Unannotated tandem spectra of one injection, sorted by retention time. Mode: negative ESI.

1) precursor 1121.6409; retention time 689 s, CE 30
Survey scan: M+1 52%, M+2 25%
No.	M/Z	abundance [%]
1	96.9600	33
2	510.2531	100
3	511.2566	9
4	1121.6428	10

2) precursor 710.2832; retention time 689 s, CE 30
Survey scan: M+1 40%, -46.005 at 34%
No.	M/Z	abundance [%]
1	72.9930	4
2	78.9233	5
3	99.9256	13
4	100.9334	9
5	108.1281	5
6	113.0243	4
7	115.9206	24
8	116.9284	11
9	374.7678	5
10	502.2282	12
11	535.3105	17
12	592.0797	5
13	664.2785	100
14	665.2752	11
15	674.2640	7
16	710.2839	90

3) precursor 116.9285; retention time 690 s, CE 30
No.	M/Z	abundance [%]
1	67.8749	100
2	67.8788	30
3	68.2581	12
4	70.1006	13
5	87.4416	13
6	97.4361	29
7	97.4424	30

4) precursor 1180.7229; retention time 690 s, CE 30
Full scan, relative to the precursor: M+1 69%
No.	M/Z	abundance [%]
1	610.3588	100
2	611.3624	10

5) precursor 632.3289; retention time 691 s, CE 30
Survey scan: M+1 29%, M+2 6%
No.	M/Z	abundance [%]
1	61.9884	100

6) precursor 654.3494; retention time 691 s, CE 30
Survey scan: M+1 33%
No.	M/Z	abundance [%]
1	84.0090	81
2	118.1029	8
3	135.1453	8
4	346.3124	9
5	569.3334	100
6	570.3378	21
7	629.0527	10

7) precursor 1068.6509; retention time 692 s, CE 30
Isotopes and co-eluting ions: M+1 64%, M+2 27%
No.	M/Z	abundance [%]
1	498.2893	100
2	499.2928	10

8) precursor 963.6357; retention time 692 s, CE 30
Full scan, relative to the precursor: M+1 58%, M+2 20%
No.	M/Z	abundance [%]
1	498.2893	100
2	499.2925	16

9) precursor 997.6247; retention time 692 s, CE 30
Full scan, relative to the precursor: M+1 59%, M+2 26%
No.	M/Z	abundance [%]
1	498.2893	100
2	499.2928	14

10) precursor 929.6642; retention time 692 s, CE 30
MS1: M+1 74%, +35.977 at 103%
No.	M/Z	abundance [%]
1	74.0247	16
2	464.3015	100
3	465.3049	17

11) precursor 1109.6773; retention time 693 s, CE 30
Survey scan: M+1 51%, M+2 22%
No.	M/Z	abundance [%]
1	498.2895	100
2	499.2928	8

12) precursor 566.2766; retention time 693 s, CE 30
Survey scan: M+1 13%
No.	M/Z	abundance [%]
1	498.2895	100
2	499.2933	11
3	520.2244	5

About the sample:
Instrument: Thermo Scientific Q Exactive Plus
Accession: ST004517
